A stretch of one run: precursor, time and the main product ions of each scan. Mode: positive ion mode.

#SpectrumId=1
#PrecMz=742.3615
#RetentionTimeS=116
|m/z|height (%)|
|-----|-----|
|110.0675|3|
|112.0841|7|
|136.0753|9|
|157.1043|6|
|178.0888|4|
|183.1504|3|
|185.0902|3|
|188.1088|3|
|223.1105|3|
|233.1326|3|
|239.1062|2|
|251.1018|4|
|275.1523|22|
|276.1546|7|
|292.1766|5|
|303.0720|3|
|303.1436|2|
|320.1703|2|
|423.1971|2|
|511.1255|2|
|725.3334|3|
|742.3572|100|
$$$$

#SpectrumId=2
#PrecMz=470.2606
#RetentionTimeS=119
|m/z|height (%)|
|-----|-----|
|110.0710|3|
|123.0909|4|
|128.0698|2|
|130.0490|7|
|139.0858|2|
|147.0753|11|
|151.0855|7|
|153.1374|7|
|163.1273|2|
|171.0945|4|
|181.0987|3|
|181.1337|30|
|182.1391|3|
|199.0897|11|
|209.1290|10|
|227.0878|15|
|229.1024|3|
|244.1307|100|
|245.1339|7|
|249.0996|3|
|452.2490|4|
|453.2560|2|
$$$$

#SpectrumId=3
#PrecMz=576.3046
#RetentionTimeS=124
|m/z|height (%)|
|-----|-----|
|101.0704|9|
|110.0706|40|
|120.0804|19|
|155.0935|26|
|207.1258|8|
|217.1204|37|
|226.1204|8|
|235.1192|23|
|245.1289|23|
|266.1261|28|
|314.1741|100|
|315.1752|12|
|331.1652|19|
|363.1790|17|
|419.7214|24|
|420.2251|13|
|428.2180|21|
|468.2503|15|
|468.7540|8|
|500.2445|8|
|573.3173|9|
|576.3029|42|
$$$$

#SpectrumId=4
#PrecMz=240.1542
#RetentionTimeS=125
|m/z|height (%)|
|-----|-----|
|83.0598|5|
|84.0442|8|
|86.0954|100|
|87.0982|7|
|110.0707|77|
|129.0998|5|
|131.0597|5|
|138.0643|6|
|142.0506|5|
|145.0865|12|
|156.0781|13|
|166.0596|24|
|178.1431|6|
|190.1321|5|
|193.1330|4|
|199.0448|5|
|199.1816|5|
|217.1046|4|
|223.1563|10|
|234.1013|7|
|234.1309|17|
|235.1244|17|
$$$$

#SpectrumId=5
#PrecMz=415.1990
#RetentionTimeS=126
|m/z|height (%)|
|-----|-----|
|76.0361|3|
|86.0944|4|
|91.0528|11|
|110.0700|4|
|119.0485|10|
|136.0751|100|
|137.0808|9|
|157.0988|5|
|185.0975|6|
|209.1036|4|
|227.1155|26|
|228.1182|4|
|239.1035|14|
|239.1372|3|
|244.1404|11|
|273.1459|4|
|282.1543|6|
|287.1443|4|
|354.6787|6|
|355.1755|3|
|363.6865|4|
|407.2098|12|
$$$$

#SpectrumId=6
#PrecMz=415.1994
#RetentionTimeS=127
|m/z|height (%)|
|-----|-----|
|76.0373|4|
|86.0952|3|
|91.0535|8|
|110.0714|3|
|115.0857|4|
|119.0476|10|
|136.0756|100|
|137.0790|8|
|185.0956|4|
|209.1045|5|
|222.0756|4|
|227.1152|21|
|239.1044|10|
|244.1408|9|
|282.1523|5|
|287.1485|3|
|354.6826|3|
|355.1739|3|
|363.6841|3|
|379.2149|3|
|407.2077|11|
|408.2150|3|
$$$$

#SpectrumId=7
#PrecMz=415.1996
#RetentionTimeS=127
|m/z|height (%)|
|-----|-----|
|76.0386|6|
|91.0532|13|
|119.0482|8|
|136.0758|100|
|137.0789|8|
|157.0981|4|
|185.0939|4|
|209.1045|5|
|227.1151|30|
|228.1165|4|
|239.1033|11|
|240.1085|3|
|244.1430|11|
|273.1463|3|
|282.1521|4|
|296.1535|3|
|354.6781|4|
|355.1788|4|
|363.6888|3|
|379.2088|4|
|407.2076|11|
|408.2127|4|
$$$$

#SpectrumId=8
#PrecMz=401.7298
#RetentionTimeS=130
|m/z|height (%)|
|-----|-----|
|84.0798|38|
|101.1067|5|
|129.1019|17|
|130.0493|13|
|136.0759|22|
|147.0763|32|
|155.1182|5|
|181.1347|8|
|182.1305|5|
|183.1493|5|
|200.1400|5|
|227.1034|17|
|233.1301|8|
|244.1306|100|
|245.1332|12|
|261.1254|10|
|281.1990|9|
|282.1843|5|
|299.2098|26|
|300.2126|4|
|338.8495|6|
|396.2642|13|
$$$$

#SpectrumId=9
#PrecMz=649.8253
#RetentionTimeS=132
|m/z|height (%)|
|-----|-----|
|110.0707|12|
|155.0924|6|
|166.0623|6|
|193.1094|9|
|207.1250|7|
|217.1191|37|
|221.1038|19|
|235.1196|14|
|266.1268|9|
|285.1025|18|
|310.1442|7|
|314.1738|100|
|315.1765|17|
|349.1642|10|
|363.1805|9|
|388.1734|8|
|413.1625|13|
|493.2412|23|
|493.7427|10|
|541.7683|12|
|542.2692|7|
|649.8264|63|
$$$$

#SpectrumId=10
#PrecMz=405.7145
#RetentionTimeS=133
|m/z|height (%)|
|-----|-----|
|84.0430|4|
|84.0796|5|
|91.0534|8|
|101.0706|3|
|119.0489|9|
|120.0805|7|
|129.1018|11|
|130.0494|6|
|136.0754|100|
|137.0790|8|
|147.0444|12|
|147.0764|11|
|181.0975|13|
|227.1048|4|
|239.1522|3|
|240.1358|3|
|244.1311|44|
|245.1332|8|
|292.1309|5|
|388.6904|3|
|391.2009|8|
|405.7129|3|
$$$$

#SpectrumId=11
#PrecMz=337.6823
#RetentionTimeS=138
|m/z|height (%)|
|-----|-----|
|84.0436|8|
|101.0697|2|
|115.0857|3|
|116.0697|3|
|130.0496|19|
|136.0756|12|
|143.1179|74|
|144.1213|5|
|147.0764|21|
|171.1133|17|
|227.1040|13|
|233.1301|19|
|234.1326|2|
|244.1307|100|
|245.1335|10|
|261.1246|15|
|262.1279|2|
|268.1672|5|
$$$$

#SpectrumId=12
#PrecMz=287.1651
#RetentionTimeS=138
|m/z|height (%)|
|-----|-----|
|112.0861|16|
|113.0703|7|
|115.0852|3|
|116.0701|100|
|117.0730|4|
|120.0800|13|
|127.0858|18|
|140.0813|2|
|142.0976|35|
|154.0969|2|
|155.0816|8|
|156.0945|3|
|157.1076|5|
|169.1082|15|
|186.1356|25|
|197.1040|7|
|214.1304|72|
|215.1338|6|
|217.1339|3|
$$$$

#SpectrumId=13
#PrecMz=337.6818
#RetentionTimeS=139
|m/z|height (%)|
|-----|-----|
|84.0433|7|
|101.0704|2|
|115.0858|3|
|130.0495|16|
|136.0751|10|
|143.1177|72|
|144.1206|5|
|147.0759|21|
|171.1134|15|
|227.1041|11|
|233.1299|21|
|234.1331|2|
|244.1304|100|
|245.1334|9|
|261.1251|16|
|268.1671|5|
$$$$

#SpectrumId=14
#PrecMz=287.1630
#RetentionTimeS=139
|m/z|height (%)|
|-----|-----|
|112.0865|14|
|113.0698|5|
|116.0700|100|
|117.0729|4|
|120.0802|12|
|127.0860|13|
|142.0975|38|
|152.0818|2|
|155.0820|6|
|156.0945|4|
|157.1090|5|
|169.1084|12|
|186.1353|18|
|197.1035|7|
|214.1310|73|
|215.1334|6|
|217.1358|2|
$$$$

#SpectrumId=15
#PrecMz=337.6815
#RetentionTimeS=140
|m/z|height (%)|
|-----|-----|
|84.0434|8|
|101.0706|2|
|115.0857|3|
|120.0807|4|
|130.0499|18|
|136.0756|12|
|143.1176|71|
|144.1205|5|
|147.0772|22|
|171.1128|14|
|227.1042|11|
|233.1296|21|
|244.1309|100|
|245.1326|10|
|261.1258|14|
|268.1676|3|
$$$$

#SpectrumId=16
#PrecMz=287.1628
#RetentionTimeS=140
|m/z|height (%)|
|-----|-----|
|86.0960|2|
|112.0861|16|
|113.0701|4|
|116.0700|100|
|117.0741|4|
|120.0802|9|
|127.0861|13|
|140.0815|2|
|142.0978|33|
|155.0814|7|
|156.0956|4|
|157.1077|6|
|169.1084|12|
|186.1358|18|
|197.1031|6|
|214.1308|70|
|215.1340|3|
|217.1360|2|
$$$$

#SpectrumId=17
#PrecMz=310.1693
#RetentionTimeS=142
|m/z|height (%)|
|-----|-----|
|84.0796|12|
|101.1070|2|
|104.0520|69|
|105.0543|3|
|106.0470|2|
|116.0690|4|
|120.0799|14|
|129.1018|11|
|130.0862|9|
|147.1127|15|
|199.1170|3|
|217.1347|19|
|226.1556|8|
|244.1665|100|
|245.1324|12|
|245.1653|9|
|279.1169|2|
|286.1682|7|
|300.1734|2|
$$$$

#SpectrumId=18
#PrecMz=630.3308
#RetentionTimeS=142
|m/z|height (%)|
|-----|-----|
|84.0807|5|
|110.0697|4|
|120.0796|10|
|129.1024|23|
|130.0489|9|
|147.0764|21|
|217.1209|6|
|222.1238|4|
|227.1053|6|
|240.1362|7|
|244.1304|72|
|245.1311|10|
|309.1940|4|
|314.1736|5|
|341.1885|4|
|369.1941|6|
|391.1983|6|
|428.2129|5|
|627.3381|4|
|627.3710|6|
|628.3309|4|
|630.3304|100|
$$$$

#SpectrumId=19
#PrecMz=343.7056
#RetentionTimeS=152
|m/z|height (%)|
|-----|-----|
|86.0950|3|
|112.0863|14|
|120.0804|10|
|127.0861|10|
|140.0819|3|
|142.0975|34|
|154.0974|3|
|155.0814|8|
|156.0953|17|
|157.1084|6|
|169.1088|16|
|183.1504|5|
|186.1349|12|
|197.1047|9|
|214.1313|37|
|215.1344|4|
|216.1349|3|
|217.1354|5|
|229.1562|100|
|230.1591|9|
|310.2003|3|
|311.1847|11|
$$$$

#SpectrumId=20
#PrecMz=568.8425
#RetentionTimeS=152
|m/z|height (%)|
|-----|-----|
|84.0799|4|
|86.0955|5|
|115.0860|5|
|129.1023|9|
|133.0602|4|
|183.1511|2|
|197.1290|3|
|198.1246|8|
|213.0875|8|
|214.1553|2|
|226.1198|24|
|227.1217|2|
|230.1149|100|
|231.1171|11|
|329.1840|3|
|339.2055|8|
|468.2496|6|
$$$$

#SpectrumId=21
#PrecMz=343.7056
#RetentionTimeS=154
|m/z|height (%)|
|-----|-----|
|86.0953|10|
|112.0859|15|
|116.0686|17|
|120.0798|17|
|127.0862|14|
|142.0972|53|
|155.0822|15|
|156.0952|15|
|157.1079|9|
|164.0849|5|
|169.1081|26|
|183.1520|5|
|186.1349|18|
|197.1044|10|
|214.1311|44|
|215.1351|6|
|217.1389|5|
|225.0960|4|
|229.1562|100|
|230.1585|9|
|243.1337|5|
|311.1865|10|
$$$$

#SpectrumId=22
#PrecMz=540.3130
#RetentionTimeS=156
|m/z|height (%)|
|-----|-----|
|86.0959|22|
|126.0527|5|
|141.1017|9|
|155.1181|16|
|167.1180|4|
|183.1133|9|
|183.1498|17|
|195.1126|7|
|200.1401|69|
|201.1412|6|
|211.1449|8|
|215.1400|100|
|216.1423|13|
|228.1338|13|
|230.1153|6|
|294.1833|6|
|308.2002|7|
|316.1894|9|
|409.2482|5|
|417.7442|9|
|418.2439|6|
|537.3123|5|
$$$$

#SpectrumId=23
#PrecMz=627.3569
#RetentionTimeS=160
|m/z|height (%)|
|-----|-----|
|86.0952|2|
|120.0807|6|
|127.0861|11|
|155.0816|19|
|156.0837|2|
|183.1502|3|
|217.1345|9|
|218.1387|2|
|229.1565|37|
|230.1141|3|
|230.1593|4|
|245.1299|6|
|252.1364|2|
|286.1795|13|
|287.1772|2|
|383.2319|71|
|384.2348|14|
|385.2395|2|
|399.2072|4|
|530.3015|5|
|609.3440|2|
|627.3564|100|
$$$$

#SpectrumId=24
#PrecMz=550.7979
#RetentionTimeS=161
|m/z|height (%)|
|-----|-----|
|86.0953|2|
|120.0803|6|
|127.0869|6|
|133.0612|5|
|136.0757|31|
|137.0784|3|
|155.0816|22|
|183.1501|12|
|213.0882|9|
|217.1348|16|
|230.1148|100|
|231.1172|10|
|235.1456|16|
|240.1724|4|
|245.1294|9|
|252.1359|6|
|263.1401|8|
|337.2265|14|
|360.1947|4|
|365.2224|19|
|366.2249|4|
|399.2062|4|
$$$$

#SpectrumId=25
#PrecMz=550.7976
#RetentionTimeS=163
|m/z|height (%)|
|-----|-----|
|86.0950|3|
|120.0804|5|
|127.0867|6|
|133.0602|5|
|136.0756|29|
|155.0813|17|
|183.1499|10|
|213.0876|10|
|217.1347|14|
|230.1149|100|
|231.1174|10|
|235.1458|15|
|240.1718|3|
|245.1300|9|
|252.1361|4|
|263.1407|10|
|337.2260|14|
|338.2287|3|
|360.1948|4|
|365.2213|18|
|366.2245|4|
|399.2057|4|
$$$$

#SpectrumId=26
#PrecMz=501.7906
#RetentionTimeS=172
|m/z|height (%)|
|-----|-----|
|86.0952|40|
|120.0795|17|
|127.0870|17|
|136.0755|62|
|155.0818|22|
|183.1505|6|
|185.1659|52|
|211.1465|5|
|213.1606|44|
|217.1343|30|
|229.1555|100|
|230.1573|13|
|245.1295|18|
|261.1245|6|
|286.1781|18|
|287.1812|7|
|376.2245|6|
|383.2327|58|
|384.2348|10|
|399.2043|23|
|400.2089|7|
|408.1938|9|
$$$$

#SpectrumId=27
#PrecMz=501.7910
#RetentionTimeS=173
|m/z|height (%)|
|-----|-----|
|86.0958|49|
|116.0681|18|
|120.0804|19|
|127.0859|10|
|136.0744|55|
|155.0813|19|
|183.1497|7|
|185.1645|52|
|213.1606|37|
|217.1337|25|
|218.1360|6|
|229.1554|100|
|230.1600|9|
|245.1299|17|
|261.1263|12|
|286.1793|20|
|302.1529|7|
|376.2242|9|
|383.2325|41|
|384.2366|14|
|399.2060|27|
|408.1927|8|
$$$$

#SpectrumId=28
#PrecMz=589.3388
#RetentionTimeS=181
|m/z|height (%)|
|-----|-----|
|86.0954|9|
|133.0415|3|
|134.0211|7|
|148.1100|5|
|151.0493|33|
|152.0346|13|
|156.0793|4|
|163.0504|20|
|184.0760|37|
|219.1129|25|
|229.1558|27|
|230.1594|4|
|236.1407|36|
|237.1273|9|
|237.1434|7|
|245.1155|8|
|264.1350|26|
|265.1412|7|
|319.1457|11|
|326.2095|100|
|327.2118|19|
|347.1412|10|
$$$$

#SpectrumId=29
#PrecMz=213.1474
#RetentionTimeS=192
|m/z|height (%)|
|-----|-----|
|83.0439|4|
|84.9612|3|
|87.0998|3|
|98.0591|4|
|125.0638|3|
|140.1383|3|
|145.0874|3|
|155.0801|3|
|161.1319|3|
|167.1395|3|
|168.1369|3|
|169.0831|3|
|179.1064|3|
|185.1581|4|
|186.0877|9|
|187.1026|3|
|189.0566|8|
|194.0803|3|
|196.1005|3|
|213.1462|100|
$$$$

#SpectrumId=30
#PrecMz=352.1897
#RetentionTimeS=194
|m/z|height (%)|
|-----|-----|
|116.0690|2|
|118.0863|4|
|123.0545|19|
|137.1070|7|
|146.0831|3|
|150.0895|3|
|161.1060|3|
|164.0955|3|
|179.1186|65|
|180.1226|7|
|194.1177|14|
|195.1180|4|
|207.1092|3|
|208.1312|3|
|235.1091|100|
|236.1109|17|
|284.0674|3|
|307.2104|2|
|352.1885|33|
$$$$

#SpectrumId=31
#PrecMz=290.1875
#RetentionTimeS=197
|m/z|height (%)|
|-----|-----|
|110.0707|8|
|155.0704|4|
|164.0727|4|
|165.0910|4|
|168.0557|6|
|176.0829|5|
|177.0917|9|
|204.0795|10|
|205.0804|7|
|207.0923|4|
|220.1431|4|
|223.1576|4|
|241.0002|4|
|245.1552|4|
|247.1279|10|
|248.1426|37|
|249.1431|11|
|251.1528|5|
|252.1659|4|
|261.1141|5|
|262.1887|8|
|290.1906|100|
$$$$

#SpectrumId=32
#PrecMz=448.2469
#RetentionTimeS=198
|m/z|height (%)|
|-----|-----|
|86.0936|8|
|103.0556|8|
|120.0806|100|
|121.0824|18|
|132.1008|4|
|136.0746|6|
|137.0765|4|
|144.0809|6|
|156.0850|4|
|156.1021|6|
|167.0716|7|
|169.0762|9|
|172.0727|4|
|183.0933|5|
|188.0686|9|
|206.1190|6|
|215.0824|13|
|216.1039|10|
|217.1020|5|
|229.0972|5|
|331.1669|4|
|420.1919|11|
$$$$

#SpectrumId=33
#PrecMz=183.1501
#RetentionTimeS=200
|m/z|height (%)|
|-----|-----|
|80.0482|100|
|82.0625|28|
|90.9490|32|
|95.0461|36|
|99.9402|25|
|123.0425|26|
|126.9646|36|
|136.1151|100|
|137.1295|21|
|141.9575|28|
|148.9547|28|
|154.1385|29|
|155.0393|29|
|156.0584|29|
|159.9687|75|
|159.9966|38|
|161.0826|28|
|165.1036|22|
|177.9737|26|
$$$$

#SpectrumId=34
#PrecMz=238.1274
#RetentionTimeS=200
|m/z|height (%)|
|-----|-----|
|96.0435|12|
|110.0668|5|
|123.0807|8|
|126.0517|5|
|138.0693|6|
|139.0014|5|
|140.0582|5|
|149.0414|6|
|152.1039|5|
|160.0060|6|
|164.0631|10|
|178.1189|6|
|190.0615|6|
|190.1275|5|
|191.0576|5|
|198.1100|15|
|204.0856|10|
|205.0846|5|
|206.0984|10|
|208.0815|11|
|220.1241|6|
|238.1287|100|
$$$$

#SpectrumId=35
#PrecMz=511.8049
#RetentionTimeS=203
|m/z|height (%)|
|-----|-----|
|101.0695|4|
|110.0701|4|
|120.0814|5|
|142.0864|36|
|143.0872|11|
|154.0849|4|
|213.0888|15|
|217.1360|5|
|230.0667|5|
|230.1143|71|
|231.1149|11|
|245.1135|19|
|254.2127|100|
|255.2156|12|
|256.2251|4|
|257.1331|5|
|337.2261|8|
|365.2176|7|
|401.2804|6|
|402.2878|6|
|429.2797|14|
|430.2816|4|
$$$$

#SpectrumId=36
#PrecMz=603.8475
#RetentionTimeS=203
|m/z|height (%)|
|-----|-----|
|86.0953|22|
|120.0786|15|
|136.0762|54|
|154.1229|44|
|155.0822|16|
|182.1176|16|
|183.1502|15|
|199.1073|12|
|217.1355|26|
|227.1036|26|
|230.1155|100|
|245.1287|29|
|247.1277|12|
|252.1358|12|
|337.2246|18|
|342.1828|12|
|344.1849|70|
|345.1867|17|
|365.2168|19|
|455.2698|15|
|583.3319|44|
|584.3304|11|
$$$$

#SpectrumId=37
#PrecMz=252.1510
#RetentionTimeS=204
|m/z|height (%)|
|-----|-----|
|84.0748|5|
|97.0571|6|
|108.0628|5|
|110.0688|10|
|120.0560|4|
|123.0908|31|
|123.1292|7|
|130.0649|100|
|131.0605|5|
|133.0439|5|
|135.0896|8|
|146.9941|4|
|151.0866|5|
|152.1146|7|
|165.1108|5|
|181.0681|4|
|187.0766|5|
|205.1362|5|
|207.1307|5|
|211.1451|5|
|239.0786|7|
|252.1533|58|
$$$$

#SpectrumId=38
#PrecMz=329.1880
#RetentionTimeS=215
|m/z|height (%)|
|-----|-----|
|94.0261|7|
|104.0547|7|
|105.0543|6|
|120.0443|6|
|131.0692|7|
|148.0745|100|
|149.0168|6|
|149.0813|8|
|152.0341|5|
|193.0774|5|
|198.1158|6|
|208.0940|53|
|209.1014|29|
|217.1080|5|
|218.1026|6|
|224.0768|7|
|234.1488|6|
|269.2230|5|
|283.0316|7|
|285.8881|5|
|321.9394|6|
|329.1891|93|
$$$$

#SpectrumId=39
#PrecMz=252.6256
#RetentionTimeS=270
|m/z|height (%)|
|-----|-----|
|118.9190|28|
|120.9344|10|
|128.9892|14|
|136.9068|21|
|136.9311|58|
|154.9400|68|
|154.9826|11|
|172.9537|92|
|187.0690|14|
|190.9633|100|
|192.9595|20|
|195.1103|15|
|208.9741|13|
|210.9659|15|
|211.1491|10|
|215.9962|12|
|223.0742|10|
|223.1498|12|
|228.1132|12|
|228.9751|30|
|231.9883|13|
|246.9886|27|
$$$$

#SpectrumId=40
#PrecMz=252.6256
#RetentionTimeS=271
|m/z|height (%)|
|-----|-----|
|118.9187|61|
|134.9962|8|
|136.9315|87|
|154.9426|92|
|165.0253|7|
|167.1067|11|
|172.9009|14|
|172.9530|100|
|173.0817|9|
|190.9633|60|
|195.1148|10|
|210.9585|17|
|211.1505|21|
|216.0059|11|
|221.0711|12|
|225.1132|18|
|228.9806|49|
|233.9835|14|
|234.1500|10|
|246.9837|18|
|247.9904|8|
|251.0720|12|
$$$$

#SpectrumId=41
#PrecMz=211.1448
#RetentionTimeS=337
|m/z|height (%)|
|-----|-----|
|84.0750|4|
|84.9588|5|
|86.0952|9|
|93.0459|6|
|95.0809|5|
|98.0586|18|
|99.9910|3|
|114.0881|4|
|115.9639|4|
|138.1257|10|
|155.0705|4|
|166.0016|4|
|167.0845|4|
|168.1772|4|
|183.1267|4|
|183.1525|16|
|192.1466|6|
|193.1356|3|
|194.0658|4|
|207.9677|5|
|209.1345|8|
|211.1474|100|
$$$$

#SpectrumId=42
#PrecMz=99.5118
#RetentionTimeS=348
|m/z|height (%)|
|-----|-----|
|79.0006|15|
|87.9969|15|
|96.0090|12|
|97.0098|100|
$$$$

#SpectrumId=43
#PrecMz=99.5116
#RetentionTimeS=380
|m/z|height (%)|
|-----|-----|
|74.9262|10|
|78.9868|14|
|83.9962|13|
|88.0033|37|
|89.0034|8|
|97.0084|100|
|98.0040|13|
$$$$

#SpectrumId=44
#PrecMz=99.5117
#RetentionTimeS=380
|m/z|height (%)|
|-----|-----|
|88.0015|9|
|88.0217|8|
|88.0527|5|
|97.0080|100|
$$$$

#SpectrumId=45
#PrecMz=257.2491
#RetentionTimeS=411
|m/z|height (%)|
|-----|-----|
|85.1031|15|
|89.0576|23|
|97.0593|10|
|101.0633|16|
|103.0683|11|
|109.1002|14|
|111.0801|11|
|115.9608|15|
|117.0904|21|
|135.1252|14|
|139.1062|13|
|148.9633|13|
|168.0691|11|
|170.1007|12|
|189.0684|12|
|215.8884|13|
|216.9504|12|
|233.8969|11|
|233.9171|14|
|235.9003|14|
|251.9069|17|
|257.2505|100|
$$$$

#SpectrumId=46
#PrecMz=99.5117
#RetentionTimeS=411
|m/z|height (%)|
|-----|-----|
|78.9983|20|
|88.0025|42|
|89.0015|12|
|97.0085|100|
|98.0054|31|
$$$$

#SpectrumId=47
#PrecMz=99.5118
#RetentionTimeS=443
|m/z|height (%)|
|-----|-----|
|74.9359|18|
|88.0033|98|
|94.9408|16|
|97.0089|100|
$$$$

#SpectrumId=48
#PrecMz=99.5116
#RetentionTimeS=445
|m/z|height (%)|
|-----|-----|
|78.9974|12|
|88.0031|11|
|89.0006|9|
|97.0078|100|
|98.0070|22|
$$$$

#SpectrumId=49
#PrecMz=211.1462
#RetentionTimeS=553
|m/z|height (%)|
|-----|-----|
|85.0978|12|
|86.0969|18|
|98.0589|20|
|114.0800|6|
|138.1265|12|
|154.0721|8|
|168.0819|14|
|209.0434|10|
|211.1466|100|
$$$$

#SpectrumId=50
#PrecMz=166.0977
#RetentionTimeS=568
|m/z|height (%)|
|-----|-----|
|79.0262|9|
|103.0281|5|
|107.0565|8|
|124.0868|100|
|125.0755|23|
|139.1148|8|
|149.0755|15|
$$$$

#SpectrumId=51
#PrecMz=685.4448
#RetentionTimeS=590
|m/z|height (%)|
|-----|-----|
|82.9444|1|
|95.0881|1|
|190.9058|2|
|249.0705|1|
|251.0389|1|
|267.1525|1|
|284.7968|1|
|327.0797|1|
|355.9691|1|
|363.1883|1|
|439.2094|2|
|496.2621|1|
|498.2841|1|
|609.4351|1|
|642.3808|1|
|664.4573|1|
|665.1088|1|
|665.4629|2|
|669.4672|1|
|669.7518|1|
|683.3145|1|
|685.4419|100|
$$$$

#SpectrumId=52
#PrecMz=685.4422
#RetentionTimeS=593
|m/z|height (%)|
|-----|-----|
|90.9776|1|
|138.9061|1|
|163.0006|1|
|190.9045|1|
|251.0467|1|
|290.9479|1|
|292.1544|1|
|328.0876|1|
|356.2116|1|
|440.2074|1|
|497.2756|1|
|497.3108|1|
|552.3358|1|
|553.3394|1|
|609.4189|1|
|610.4525|1|
|634.4182|1|
|665.4671|1|
|672.2333|1|
|681.3642|1|
|685.4420|100|
$$$$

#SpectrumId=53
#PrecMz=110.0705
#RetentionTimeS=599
|m/z|height (%)|
|-----|-----|
|83.0581|7|
|93.0471|15|
|97.0117|12|
|106.0153|10|
|110.0692|100|
$$$$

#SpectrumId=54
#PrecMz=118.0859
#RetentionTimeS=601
|m/z|height (%)|
|-----|-----|
|75.9258|4|
|75.9486|5|
|76.9315|50|
|79.9974|5|
|92.9474|9|
|94.9246|17|
|94.9420|56|
|96.9437|4|
|100.1050|5|
|102.9442|4|
|104.9393|9|
|112.9475|7|
|113.9601|4|
|118.0875|100|
$$$$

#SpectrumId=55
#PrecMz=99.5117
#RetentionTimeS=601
|m/z|height (%)|
|-----|-----|
|74.9398|3|
|77.9980|4|
|78.9981|13|
|87.0042|7|
|88.0036|42|
|89.0018|4|
|96.0094|10|
|97.0085|100|
|98.0058|12|
$$$$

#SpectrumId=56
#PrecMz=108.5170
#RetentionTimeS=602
|m/z|height (%)|
|-----|-----|
|77.9986|15|
|78.9959|3|
|85.9859|3|
|86.0053|8|
|86.9502|3|
|87.0030|64|
|87.1157|3|
|88.0025|10|
|95.0130|3|
|96.0088|100|
|97.0084|12|
|98.0122|8|
|99.0117|6|
|99.9420|2|
|105.0157|11|
|106.0149|16|
$$$$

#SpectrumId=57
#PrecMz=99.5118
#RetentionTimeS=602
|m/z|height (%)|
|-----|-----|
|77.9973|3|
|78.9972|5|
|87.0027|14|
|88.0034|35|
|89.0033|4|
|90.9467|5|
|92.9973|4|
|94.9438|2|
|96.0090|8|
|96.9875|4|
|97.0089|100|
|98.0096|11|
$$$$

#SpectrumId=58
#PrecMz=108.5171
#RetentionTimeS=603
|m/z|height (%)|
|-----|-----|
|77.9982|10|
|85.0003|2|
|86.0052|16|
|87.0032|100|
|88.0049|6|
|88.0219|3|
|90.9512|4|
|95.0108|7|
|96.0086|66|
|97.0088|8|
|97.9945|2|
|98.0121|4|
|99.0089|2|
|105.0144|8|
$$$$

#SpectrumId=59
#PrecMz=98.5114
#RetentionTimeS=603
|m/z|height (%)|
|-----|-----|
|78.0009|10|
|86.0123|9|
|87.0043|91|
|90.9468|7|
|96.0094|100|
|97.0094|21|
$$$$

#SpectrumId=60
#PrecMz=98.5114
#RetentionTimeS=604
|m/z|height (%)|
|-----|-----|
|74.9974|2|
|77.0103|2|
|77.9973|9|
|86.0051|7|
|87.0032|80|
|87.9997|3|
|88.0199|4|
|90.9465|6|
|96.0088|100|
|96.0850|2|
|97.0094|11|
$$$$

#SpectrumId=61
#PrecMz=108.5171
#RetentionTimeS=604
|m/z|height (%)|
|-----|-----|
|77.9979|12|
|86.0071|19|
|87.0036|100|
|88.0030|4|
|90.9432|3|
|95.0100|12|
|96.0091|79|
|99.0131|4|
|100.9439|4|
|105.0131|9|
|106.0150|3|
$$$$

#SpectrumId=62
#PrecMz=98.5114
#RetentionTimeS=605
|m/z|height (%)|
|-----|-----|
|77.9987|14|
|86.0056|8|
|87.0032|76|
|88.0014|5|
|88.0232|4|
|90.9469|5|
|95.0114|8|
|96.0083|100|
|97.0113|7|
$$$$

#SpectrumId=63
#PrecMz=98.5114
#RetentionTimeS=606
|m/z|height (%)|
|-----|-----|
|77.0017|3|
|77.9979|8|
|86.0034|5|
|87.0036|88|
|88.0044|2|
|90.9463|5|
|96.0086|100|
|96.0985|2|
|97.0071|7|
$$$$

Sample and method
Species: Escherichia coli
MS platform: maXis 4G
Study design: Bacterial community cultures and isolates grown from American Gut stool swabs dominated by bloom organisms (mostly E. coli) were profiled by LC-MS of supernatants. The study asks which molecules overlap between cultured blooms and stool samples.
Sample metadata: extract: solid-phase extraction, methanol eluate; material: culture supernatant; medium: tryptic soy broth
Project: AMG Bloom Attack
Keywords: bacteria, cultures, bloom
